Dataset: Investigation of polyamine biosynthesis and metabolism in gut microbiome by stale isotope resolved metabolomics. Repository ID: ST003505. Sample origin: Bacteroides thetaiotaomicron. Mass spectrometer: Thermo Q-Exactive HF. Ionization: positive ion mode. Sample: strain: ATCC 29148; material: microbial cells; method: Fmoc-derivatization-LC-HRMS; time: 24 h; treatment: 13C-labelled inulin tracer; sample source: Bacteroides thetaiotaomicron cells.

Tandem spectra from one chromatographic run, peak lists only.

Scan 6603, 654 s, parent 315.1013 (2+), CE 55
peaks = [
    (179.0858,100),
    (178.0778,56),
    (312.2208,19),
    (247.0603,12),
    (180.0891,11),
    (56.9656,10),
    (229.0498,9),
    (202.9733,6),
    (304.8696,4),
    (203.0702,4),
    (330.2321,4),
    (106.0866,4),
    (186.0439,4),
    (185.0600,3),
    (168.0335,3)
]

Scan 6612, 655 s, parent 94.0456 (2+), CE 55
peaks = [
    (67.0550,100),
    (71.0298,59),
    (148.9688,54),
    (91.0548,50),
    (53.0394,50),
    (82.5378,47),
    (77.0393,37),
    (105.0449,36),
    (91.0017,35),
    (66.0385,32),
    (71.5444,31),
    (66.1932,26),
    (183.8058,25),
    (57.3000,25),
    (68.8617,24),
    (99.7081,24),
    (119.0041,24),
    (71.4974,24)
]

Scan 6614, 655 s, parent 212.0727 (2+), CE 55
peaks = [
    (179.0858,100),
    (178.0779,61),
    (167.0381,23),
    (178.0541,17),
    (56.9656,16),
    (180.0890,16),
    (149.0275,9),
    (196.0647,8),
    (169.0175,4),
    (176.0384,4),
    (187.0278,3),
    (84.9602,3),
    (304.8788,3)
]

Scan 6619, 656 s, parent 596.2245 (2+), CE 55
peaks = [
    (179.0859,100),
    (178.0779,69),
    (245.0448,15),
    (180.0893,15),
    (247.0603,14),
    (229.0499,14),
    (186.0439,5),
    (202.0385,4),
    (203.0706,4),
    (273.0402,3),
    (263.0556,3),
    (160.0286,3)
]

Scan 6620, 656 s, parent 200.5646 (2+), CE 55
peaks = [
    (179.0862,100),
    (178.0778,90),
    (131.9744,33),
    (91.0548,23),
    (180.0891,22),
    (192.0335,20),
    (149.9848,13),
    (105.0703,13),
    (56.9656,11),
    (149.0050,9),
    (164.9996,9),
    (115.9795,8),
    (206.5430,8),
    (165.0698,7),
    (72.9378,7),
    (210.0433,7),
    (173.0009,6),
    (86.0971,5)
]

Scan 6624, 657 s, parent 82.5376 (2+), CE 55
peaks = [
    (56.9656,100),
    (56.0503,95),
    (71.0298,23),
    (55.0550,20),
    (67.5106,16),
    (76.5159,10),
    (80.0350,10),
    (67.0424,8),
    (82.5377,7),
    (68.6994,6),
    (100.0249,6),
    (65.9556,6),
    (154.7908,5),
    (63.4674,5),
    (56.7408,5),
    (65.9684,5),
    (74.5016,5),
    (63.4717,5)
]

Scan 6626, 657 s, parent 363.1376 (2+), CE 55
peaks = [
    (179.0858,100),
    (178.0778,79),
    (178.0541,24),
    (167.0381,18),
    (180.0890,12),
    (273.0434,12),
    (241.0537,9),
    (149.0275,9),
    (196.0647,7),
    (56.9656,7),
    (255.0325,4),
    (344.1327,4),
    (304.8670,3),
    (202.6090,3),
    (114.0404,3)
]

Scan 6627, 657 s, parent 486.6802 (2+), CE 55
peaks = [
    (179.0858,100),
    (178.0778,52),
    (229.0497,17),
    (247.0603,17),
    (105.0703,13),
    (180.0890,13),
    (263.0470,6),
    (186.0439,5),
    (273.0404,5),
    (185.0601,5),
    (202.0385,5),
    (203.0705,4),
    (252.0658,4),
    (204.0544,4)
]

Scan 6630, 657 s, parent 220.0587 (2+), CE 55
peaks = [
    (179.0858,100),
    (178.0778,61),
    (192.0332,32),
    (180.0890,15),
    (91.0548,13),
    (210.0438,12),
    (164.9998,9),
    (105.0703,8),
    (149.0051,8),
    (165.0701,7),
    (203.1431,7),
    (180.9948,5),
    (202.6932,4),
    (194.0488,4),
    (194.0260,4)
]

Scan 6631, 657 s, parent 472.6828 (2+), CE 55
peaks = [
    (179.0858,100),
    (178.0778,46),
    (201.0548,26),
    (219.0654,14),
    (180.0891,12),
    (158.0490,8),
    (157.0651,6),
    (224.0702,4),
    (304.8626,4),
    (245.0445,4),
    (242.0812,3)
]

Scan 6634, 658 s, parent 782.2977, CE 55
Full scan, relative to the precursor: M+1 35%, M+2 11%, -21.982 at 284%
peaks = [
    (179.0859,100),
    (178.0778,77),
    (180.0891,13),
    (56.9657,7),
    (165.0704,6),
    (273.0403,6),
    (249.1684,5),
    (279.1798,5),
    (471.2385,5),
    (377.8733,3),
    (583.8091,3),
    (452.8926,3),
    (533.8914,3),
    (562.6525,3),
    (98.0904,3),
    (224.9997,3)
]

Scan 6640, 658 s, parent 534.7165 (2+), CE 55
peaks = [
    (179.0858,100),
    (178.0779,60),
    (178.0541,27),
    (180.0890,13),
    (167.0381,12),
    (344.1323,9),
    (273.0436,9),
    (196.0647,9),
    (241.0538,8),
    (149.0276,7),
    (176.0384,4)
]

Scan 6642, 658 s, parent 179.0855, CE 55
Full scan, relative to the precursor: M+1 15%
peaks = [
    (179.0859,100),
    (177.0702,3)
]

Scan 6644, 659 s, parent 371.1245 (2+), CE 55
peaks = [
    (179.0862,100),
    (180.0891,95),
    (178.0779,46),
    (84.0814,20),
    (181.0923,10),
    (85.0848,8),
    (194.0490,6),
    (81.0705,5),
    (130.0863,4),
    (304.8782,4),
    (178.0540,4),
    (165.0700,4),
    (203.3394,4),
    (95.0860,4),
    (192.0331,3),
    (212.0596,3),
    (211.9769,3)
]

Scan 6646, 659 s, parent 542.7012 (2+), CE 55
peaks = [
    (179.0858,100),
    (178.0778,65),
    (180.0890,12),
    (211.9768,10),
    (342.0940,8),
    (239.0155,5),
    (194.0266,5),
    (183.9818,4),
    (164.9997,4),
    (165.9713,3),
    (165.0700,3)
]

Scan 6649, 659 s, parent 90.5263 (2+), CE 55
peaks = [
    (113.9641,100),
    (115.9645,46),
    (131.9745,26),
    (87.0047,25),
    (65.0394,21),
    (72.9380,12),
    (117.9599,10),
    (56.9658,10),
    (97.0100,10),
    (154.9904,8),
    (99.5129,8),
    (166.3859,7),
    (125.5421,7),
    (180.7549,7),
    (68.1871,7),
    (65.8067,7),
    (92.7505,7),
    (50.0980,6)
]

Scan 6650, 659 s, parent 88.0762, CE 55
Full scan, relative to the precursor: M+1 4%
peaks = [
    (88.0763,100),
    (70.0659,1)
]

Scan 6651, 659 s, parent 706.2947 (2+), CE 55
peaks = [
    (179.0857,100),
    (178.0778,54),
    (178.0541,29),
    (344.1323,13),
    (180.0890,11),
    (167.0381,10),
    (273.0434,7),
    (196.0646,7),
    (241.0536,7),
    (149.0275,6)
]

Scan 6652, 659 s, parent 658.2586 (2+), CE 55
peaks = [
    (179.0858,100),
    (178.0778,53),
    (229.0497,18),
    (105.0703,18),
    (247.0603,17),
    (180.0890,14),
    (273.0402,10),
    (202.0388,6),
    (186.0439,5),
    (185.0599,4),
    (203.0702,4),
    (204.0545,4),
    (255.0290,4),
    (252.0657,3)
]

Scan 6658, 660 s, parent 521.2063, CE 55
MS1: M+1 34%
peaks = [
    (95.0497,100),
    (179.0859,72),
    (178.0779,42),
    (180.0889,11),
    (84.0813,4)
]

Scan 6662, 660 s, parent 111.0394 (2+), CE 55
peaks = [
    (202.7051,100),
    (70.0659,65),
    (83.0611,51),
    (93.0454,43),
    (88.0049,39),
    (70.9426,33),
    (98.0080,28),
    (100.5103,23),
    (97.0100,22),
    (84.0815,21),
    (69.0708,21),
    (115.9643,19),
    (105.0036,16),
    (66.0575,16),
    (66.0672,15),
    (99.5127,15),
    (77.8777,14),
    (65.9869,14)
]

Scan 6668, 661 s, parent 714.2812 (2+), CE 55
peaks = [
    (179.0858,100),
    (178.0779,68),
    (342.0941,14),
    (180.0891,11),
    (211.9768,9),
    (194.0265,7),
    (239.0154,5),
    (183.9820,5),
    (313.0674,4),
    (164.9999,4),
    (165.9713,3),
    (165.0701,3)
]

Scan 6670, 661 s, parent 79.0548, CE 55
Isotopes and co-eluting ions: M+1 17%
peaks = [
    (79.0549,100),
    (53.0395,23),
    (77.0393,15),
    (51.0238,7),
    (50.0160,3),
    (56.9656,2),
    (72.9379,2),
    (53.0031,2),
    (65.8473,2),
    (61.0083,2),
    (65.9246,1),
    (74.3633,1),
    (77.5157,1),
    (56.5752,1),
    (65.9023,1),
    (55.9940,1)
]

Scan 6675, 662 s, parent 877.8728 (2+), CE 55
peaks = [
    (179.0858,100),
    (178.0779,50),
    (178.0542,33),
    (344.1324,15),
    (180.0891,9),
    (167.0381,9),
    (196.0647,9),
    (273.0435,7),
    (241.0538,7),
    (149.0276,6),
    (219.0808,3)
]

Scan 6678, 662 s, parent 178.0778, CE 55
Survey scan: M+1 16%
peaks = [
    (178.0777,100),
    (152.0620,1)
]

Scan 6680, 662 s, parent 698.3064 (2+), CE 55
peaks = [
    (179.0858,100),
    (178.0779,62),
    (180.0885,19),
    (162.0765,9)
]

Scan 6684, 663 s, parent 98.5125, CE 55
peaks = [
    (56.9656,100),
    (56.9431,31),
    (72.9379,30),
    (70.0660,22),
    (90.9483,20),
    (57.9356,14),
    (55.9353,9),
    (65.9303,9),
    (61.0243,8),
    (61.0596,8)
]

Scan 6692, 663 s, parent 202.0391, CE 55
peaks = [
    (178.0779,100),
    (66.0016,38),
    (84.9605,35),
    (131.9745,35),
    (161.0964,31),
    (120.8460,30),
    (140.1658,29),
    (71.9821,28),
    (119.0919,26)
]

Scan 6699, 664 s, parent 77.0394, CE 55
peaks = [
    (51.0238,100),
    (77.0393,46),
    (50.0160,23),
    (53.0395,13),
    (68.5406,9),
    (58.7614,8),
    (65.8793,8),
    (71.4063,8),
    (74.4111,7),
    (65.9000,6)
]

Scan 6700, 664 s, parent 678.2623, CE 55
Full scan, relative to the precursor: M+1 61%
peaks = [
    (179.0857,100),
    (178.0778,38),
    (72.0815,14),
    (180.0891,7),
    (120.0117,7),
    (76.0222,5),
    (98.0606,3)
]

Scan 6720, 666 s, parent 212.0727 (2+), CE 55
peaks = [
    (179.0858,100),
    (178.0779,55),
    (167.0381,23),
    (178.0542,21),
    (56.9656,15),
    (180.0891,13),
    (149.0276,13),
    (196.0646,7),
    (169.0175,5),
    (176.0384,4),
    (192.0334,4),
    (202.4635,3)
]

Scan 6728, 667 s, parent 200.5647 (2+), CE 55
peaks = [
    (178.0779,100),
    (179.0865,92),
    (304.8792,27),
    (91.0548,25),
    (180.0890,23),
    (149.0053,22),
    (105.0703,14),
    (131.9745,12),
    (164.9999,12),
    (165.0704,11),
    (167.0007,11),
    (304.8579,10),
    (72.9379,7),
    (68.7472,6),
    (180.9946,6),
    (61.2444,6),
    (81.3208,6),
    (68.8154,6)
]

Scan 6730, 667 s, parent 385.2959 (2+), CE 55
peaks = [
    (120.0578,100),
    (179.0860,47),
    (311.2947,34),
    (81.0706,33),
    (102.0918,32),
    (123.1171,27),
    (178.0778,23),
    (310.3105,17),
    (80.0269,13),
    (84.0815,11),
    (57.0708,10),
    (368.3534,10),
    (180.0891,10),
    (122.0551,8),
    (95.0862,7),
    (312.2985,7),
    (63.0005,6),
    (71.0863,5)
]

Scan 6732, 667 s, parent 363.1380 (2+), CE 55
peaks = [
    (179.0859,100),
    (178.0779,73),
    (178.0541,26),
    (167.0382,16),
    (149.0275,14),
    (180.0890,13),
    (273.0435,9),
    (241.0537,9),
    (196.0648,8),
    (56.9656,7),
    (255.0334,5),
    (344.1333,4),
    (176.0387,4),
    (192.0334,3)
]

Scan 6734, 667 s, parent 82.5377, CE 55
peaks = [
    (56.0503,100),
    (56.9656,62),
    (55.0551,19),
    (71.0298,15),
    (65.8946,6),
    (79.0185,6),
    (77.8849,5),
    (67.0425,4)
]

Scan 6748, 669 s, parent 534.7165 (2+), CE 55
peaks = [
    (179.0857,100),
    (178.0778,60),
    (178.0541,28),
    (180.0890,14),
    (167.0381,14),
    (273.0434,9),
    (196.0646,9),
    (344.1322,8),
    (241.0537,8),
    (149.0275,7),
    (176.0384,3)
]

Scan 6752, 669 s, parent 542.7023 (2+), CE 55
peaks = [
    (179.0858,100),
    (178.0779,69),
    (180.0891,13),
    (211.9768,9),
    (342.0942,7),
    (194.0264,5),
    (239.0154,5),
    (165.0000,4),
    (313.0676,4),
    (165.0703,4),
    (165.9715,3),
    (192.9822,3)
]

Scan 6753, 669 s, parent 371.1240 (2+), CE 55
peaks = [
    (179.0861,100),
    (178.0779,67),
    (180.0891,56),
    (84.0814,16),
    (81.0705,14),
    (95.0860,13),
    (193.0650,9),
    (165.0701,9),
    (69.0706,9),
    (67.0549,8),
    (194.0491,7),
    (192.0334,7),
    (206.2558,6),
    (212.0595,5),
    (120.0577,5),
    (123.1170,5),
    (55.0551,5),
    (181.0922,5)
]

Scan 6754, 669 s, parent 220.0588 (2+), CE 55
peaks = [
    (179.0859,100),
    (178.0779,62),
    (105.0703,15),
    (91.0548,14),
    (180.0891,14),
    (164.9998,12),
    (165.0700,10),
    (192.0333,10),
    (149.0049,10),
    (180.9948,8),
    (203.1431,7),
    (194.0264,5),
    (177.1275,4),
    (148.0080,4),
    (166.9792,4),
    (164.0708,4)
]

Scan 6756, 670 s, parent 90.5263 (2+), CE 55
peaks = [
    (113.9641,100),
    (115.9644,53),
    (87.0046,39),
    (131.9745,38),
    (88.0048,22),
    (116.9722,20),
    (72.9380,18),
    (133.9749,14),
    (97.0100,14),
    (98.5125,13),
    (65.0394,13),
    (56.9656,13),
    (154.9904,10),
    (117.9598,10),
    (99.5127,9),
    (108.9586,7),
    (114.9641,7),
    (118.9679,6)
]

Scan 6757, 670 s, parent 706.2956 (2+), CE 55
peaks = [
    (179.0858,100),
    (178.0779,56),
    (178.0542,27),
    (180.0891,15),
    (344.1324,11),
    (167.0381,10),
    (196.0647,8),
    (273.0435,7),
    (241.0539,7),
    (149.0275,6),
    (219.0808,3)
]

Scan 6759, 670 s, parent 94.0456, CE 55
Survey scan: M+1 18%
peaks = [
    (53.0394,100),
    (91.0548,92),
    (67.0550,92),
    (77.0393,59),
    (55.0550,53),
    (81.0137,39)
]

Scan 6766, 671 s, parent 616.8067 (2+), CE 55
peaks = [
    (179.0858,100),
    (178.0779,55),
    (312.2211,25),
    (180.0891,11),
    (294.2109,6),
    (178.0542,6),
    (330.2317,5),
    (183.1131,4),
    (313.2246,4),
    (335.2375,3)
]

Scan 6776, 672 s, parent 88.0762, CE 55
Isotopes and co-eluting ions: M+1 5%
peaks = [
    (88.0763,100),
    (70.0659,1)
]

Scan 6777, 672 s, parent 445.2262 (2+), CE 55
peaks = [
    (179.0859,100),
    (178.0779,59),
    (180.0890,25),
    (312.2210,23),
    (178.0541,6),
    (294.2105,5),
    (330.2326,5),
    (91.0579,5),
    (167.0379,4),
    (313.2242,3),
    (335.2367,3),
    (89.0602,3),
    (121.0649,3)
]

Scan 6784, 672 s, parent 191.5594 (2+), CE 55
peaks = [
    (179.0860,100),
    (178.0779,86),
    (167.0381,23),
    (56.9656,21),
    (180.0891,14),
    (169.0650,12),
    (178.0542,12),
    (149.0276,10),
    (165.0699,9),
    (105.0705,8),
    (169.0170,8),
    (91.0548,8),
    (189.0703,7),
    (176.0386,7),
    (105.9635,6),
    (133.1014,6),
    (133.0651,6),
    (196.0649,5)
]

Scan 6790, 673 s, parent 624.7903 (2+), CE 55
peaks = [
    (179.0858,100),
    (178.0779,55),
    (180.0891,12),
    (328.1936,5),
    (165.0699,4),
    (105.0703,3),
    (308.1670,3),
    (310.1834,3)
]

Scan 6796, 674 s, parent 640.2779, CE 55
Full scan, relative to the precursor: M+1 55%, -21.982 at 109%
peaks = [
    (179.0858,100),
    (178.0780,51),
    (180.0892,10),
    (436.4185,6),
    (481.9982,6),
    (418.2126,6),
    (510.7838,6),
    (81.0007,6),
    (65.9168,6),
    (225.9947,5),
    (417.4832,5),
    (104.0286,5),
    (107.1408,4)
]

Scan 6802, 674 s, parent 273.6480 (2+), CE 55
peaks = [
    (179.0859,100),
    (178.0779,59),
    (312.2209,48),
    (56.9656,17),
    (180.0891,13),
    (129.0184,10),
    (57.0707,10),
    (95.9800,8),
    (241.0254,8),
    (534.4994,8),
    (375.1927,7),
    (311.9272,7),
    (61.1633,7),
    (135.5386,7),
    (282.8782,7),
    (50.9497,7),
    (216.5885,7),
    (80.2302,7)
]

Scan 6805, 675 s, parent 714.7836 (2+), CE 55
peaks = [
    (179.0859,100),
    (178.0779,72),
    (180.0892,17),
    (203.0741,9),
    (342.0945,7),
    (304.8789,6),
    (211.9771,5),
    (239.0156,4),
    (194.0492,4),
    (178.0545,3),
    (183.9818,3),
    (194.0264,3)
]

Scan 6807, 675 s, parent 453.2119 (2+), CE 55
peaks = [
    (179.0859,100),
    (178.0779,62),
    (180.0888,16),
    (204.7052,6),
    (304.8704,5),
    (144.0810,5),
    (95.0860,4),
    (121.1016,3),
    (105.0705,3),
    (180.0809,3),
    (328.1933,3),
    (211.9766,3),
    (165.0703,3)
]

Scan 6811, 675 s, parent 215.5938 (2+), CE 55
peaks = [
    (179.0861,100),
    (178.0779,69),
    (56.9657,20),
    (180.0891,19),
    (206.0703,16),
    (160.0647,16),
    (207.8177,8),
    (304.8742,7),
    (65.8895,7),
    (158.0496,6),
    (177.0702,6),
    (224.0799,5),
    (71.3922,5),
    (71.3784,5),
    (80.3328,5),
    (68.5516,5),
    (278.7876,5),
    (65.8644,5)
]

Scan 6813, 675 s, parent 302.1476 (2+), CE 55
peaks = [
    (179.0860,100),
    (178.0778,77),
    (202.2106,36),
    (304.8803,22),
    (180.0890,18),
    (57.0707,17),
    (165.0702,13),
    (105.0702,11),
    (304.8590,10),
    (202.1996,9),
    (74.5243,7),
    (102.0919,7),
    (177.0698,7),
    (61.1214,7),
    (68.6495,6),
    (66.0134,6),
    (264.2572,6),
    (65.9946,6)
]

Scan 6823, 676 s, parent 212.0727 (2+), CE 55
peaks = [
    (179.0859,100),
    (178.0779,61),
    (167.0382,24),
    (178.0542,19),
    (56.9656,15),
    (180.0892,14),
    (149.0276,12),
    (196.0647,8),
    (169.0174,5),
    (176.0384,5),
    (187.0280,4)
]

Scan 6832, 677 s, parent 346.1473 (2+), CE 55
peaks = [
    (179.0861,100),
    (178.0779,76),
    (180.0893,25),
    (273.0434,20),
    (241.0538,14),
    (178.0543,9),
    (206.0704,6),
    (167.0382,6),
    (56.9657,5),
    (105.0704,4),
    (255.0332,4),
    (259.0643,4),
    (271.0278,3),
    (274.0460,3)
]

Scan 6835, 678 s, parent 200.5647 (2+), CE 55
peaks = [
    (178.0780,100),
    (179.0865,78),
    (131.9744,35),
    (304.8705,32),
    (91.0549,26),
    (180.0892,22),
    (149.9849,13),
    (105.0704,13),
    (149.0052,12),
    (165.0703,12),
    (164.9998,12),
    (180.9945,8),
    (86.0972,6),
    (166.9792,5),
    (77.6644,5),
    (115.9797,5),
    (198.1867,5),
    (182.6478,5)
]

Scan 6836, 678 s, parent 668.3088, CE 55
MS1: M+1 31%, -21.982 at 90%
peaks = [
    (179.0860,100),
    (178.0779,74),
    (224.1738,23),
    (206.7544,22),
    (180.0886,13),
    (139.9276,9),
    (304.8640,9),
    (119.1033,8),
    (446.2422,8),
    (70.9894,8),
    (330.8535,8),
    (118.1606,7),
    (86.8847,7)
]

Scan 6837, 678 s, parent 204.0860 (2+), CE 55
peaks = [
    (179.0860,100),
    (178.0780,66),
    (113.9641,47),
    (149.0235,33),
    (131.9745,25),
    (77.0090,22),
    (180.0887,19),
    (72.9380,18),
    (91.0550,15),
    (146.0604,15),
    (304.8622,15),
    (144.0811,15),
    (304.8844,14),
    (95.0196,10),
    (189.1156,9),
    (105.0705,8),
    (167.0381,6),
    (154.9909,6)
]

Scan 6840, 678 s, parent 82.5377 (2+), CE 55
peaks = [
    (56.0503,100),
    (56.9656,33),
    (55.0551,12),
    (71.0298,8),
    (67.5107,5),
    (67.0425,4),
    (100.0249,4),
    (80.0583,3),
    (66.0346,3)
]

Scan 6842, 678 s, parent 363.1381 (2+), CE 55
peaks = [
    (179.0859,100),
    (178.0779,81),
    (178.0542,26),
    (167.0380,15),
    (180.0890,13),
    (273.0435,11),
    (149.0275,10),
    (241.0534,8),
    (56.9656,7),
    (196.0647,6),
    (203.7066,6),
    (344.1321,5),
    (304.8701,4),
    (176.0385,4),
    (255.0329,3)
]

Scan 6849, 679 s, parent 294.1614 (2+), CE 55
peaks = [
    (179.0858,100),
    (178.0779,56),
    (312.2210,46),
    (56.9656,15),
    (180.0890,14),
    (330.2317,12),
    (165.0700,11),
    (313.2250,7),
    (353.2477,5),
    (203.4150,5),
    (304.8657,4)
]

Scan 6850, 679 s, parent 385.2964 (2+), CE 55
peaks = [
    (120.0577,100),
    (311.2946,38),
    (81.0705,35),
    (102.0918,31),
    (123.1171,29),
    (179.0858,25),
    (310.3107,21),
    (84.0814,12),
    (80.0268,12),
    (178.0776,11),
    (122.0547,10),
    (312.2978,8),
    (95.0861,8),
    (57.0707,8),
    (63.0004,8),
    (121.0610,7),
    (368.3520,6),
    (368.3161,5)
]

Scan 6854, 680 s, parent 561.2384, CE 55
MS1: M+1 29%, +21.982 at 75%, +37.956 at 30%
peaks = [
    (179.0857,100),
    (178.0779,40),
    (180.0889,6),
    (202.1105,4),
    (304.8715,3)
]

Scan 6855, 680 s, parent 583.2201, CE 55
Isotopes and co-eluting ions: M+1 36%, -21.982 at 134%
peaks = [
    (179.0859,100),
    (178.0779,64),
    (304.8727,15),
    (180.0890,12),
    (204.8831,12),
    (312.2208,9),
    (204.8949,8),
    (81.0704,6),
    (56.9656,5),
    (102.0915,5),
    (92.9463,5),
    (67.0978,5),
    (266.1508,5),
    (267.7197,4),
    (66.0535,4),
    (65.9771,4)
]

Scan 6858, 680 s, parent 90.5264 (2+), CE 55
peaks = [
    (113.9641,100),
    (115.9644,51),
    (87.0046,30),
    (131.9745,28),
    (72.9379,25),
    (88.0047,19),
    (116.9722,16),
    (117.9599,12),
    (97.0101,12),
    (154.9906,12),
    (98.5127,11),
    (65.0394,11),
    (108.9588,10),
    (133.9749,10),
    (56.9656,7),
    (98.0078,5),
    (96.0101,5),
    (75.4968,4)
]

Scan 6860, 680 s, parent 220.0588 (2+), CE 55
peaks = [
    (179.0859,100),
    (178.0779,63),
    (192.0334,23),
    (105.0704,16),
    (177.1278,14),
    (180.0890,14),
    (91.0548,13),
    (164.9999,12),
    (203.1434,12),
    (165.0699,10),
    (210.0439,9),
    (149.0049,9),
    (304.8780,7),
    (202.6260,6),
    (161.0963,6),
    (202.6381,5),
    (180.9947,4),
    (119.0859,4)
]

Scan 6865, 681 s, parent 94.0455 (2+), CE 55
peaks = [
    (67.0550,100),
    (91.0548,45),
    (148.9689,42),
    (105.0453,36),
    (53.0395,34),
    (67.8686,29),
    (121.9580,29),
    (73.6428,29),
    (71.0299,28),
    (80.1005,27),
    (106.1091,26),
    (144.4454,25),
    (101.8086,25),
    (87.8547,23),
    (121.8901,23),
    (123.8956,22),
    (67.6077,21),
    (63.0077,20)
]

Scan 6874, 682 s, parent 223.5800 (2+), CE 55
peaks = [
    (179.0859,100),
    (178.0780,64),
    (227.0223,50),
    (180.0085,36),
    (93.0704,35),
    (165.0701,34),
    (226.0439,17),
    (155.9749,16),
    (180.0891,16),
    (208.1120,15),
    (79.0549,11),
    (177.9567,11),
    (113.9641,11),
    (91.0549,11),
    (121.0651,10),
    (205.0035,10),
    (168.0079,10),
    (149.0232,9)
]

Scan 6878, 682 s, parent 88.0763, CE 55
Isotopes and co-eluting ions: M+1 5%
peaks = [
    (88.0763,100),
    (70.0659,2)
]

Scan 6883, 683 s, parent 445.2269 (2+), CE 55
peaks = [
    (179.0860,100),
    (178.0779,54),
    (312.2211,21),
    (180.0891,20),
    (202.3539,9),
    (91.0579,8),
    (304.8714,7),
    (330.2317,6),
    (294.2105,5),
    (178.0544,5),
    (167.0558,4),
    (167.0385,4),
    (273.0437,3),
    (149.0451,3),
    (313.2253,3)
]

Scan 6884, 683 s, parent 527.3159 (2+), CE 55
peaks = [
    (179.0860,100),
    (178.0780,60),
    (312.2211,26),
    (180.0890,13),
    (330.2318,9),
    (294.2100,8),
    (356.2115,7),
    (313.2240,5),
    (304.8768,4),
    (338.1999,4),
    (204.5695,4),
    (335.2383,3)
]

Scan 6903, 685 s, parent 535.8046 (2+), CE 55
peaks = [
    (179.0860,100),
    (178.0780,65),
    (180.0893,13),
    (308.1669,7),
    (328.1944,7),
    (202.6954,6),
    (165.0702,6),
    (304.8786,5),
    (310.1826,4)
]

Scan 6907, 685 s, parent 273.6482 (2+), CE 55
peaks = [
    (179.0860,100),
    (178.0780,58),
    (312.2211,45),
    (180.0891,15),
    (330.2318,15),
    (56.9656,13),
    (204.1366,8),
    (313.2250,8),
    (304.8778,7),
    (166.9791,6),
    (204.1257,5),
    (353.2473,5),
    (304.8596,4),
    (92.9867,4),
    (71.5193,3),
    (81.0705,3),
    (75.6210,3),
    (239.2329,3)
]

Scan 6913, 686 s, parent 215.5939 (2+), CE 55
peaks = [
    (179.0861,100),
    (178.0779,79),
    (56.9656,22),
    (180.0896,15),
    (206.0704,14),
    (160.0648,13),
    (203.7066,11),
    (304.8758,8),
    (158.0492,8),
    (224.0805,8),
    (142.0544,4),
    (177.0702,3)
]
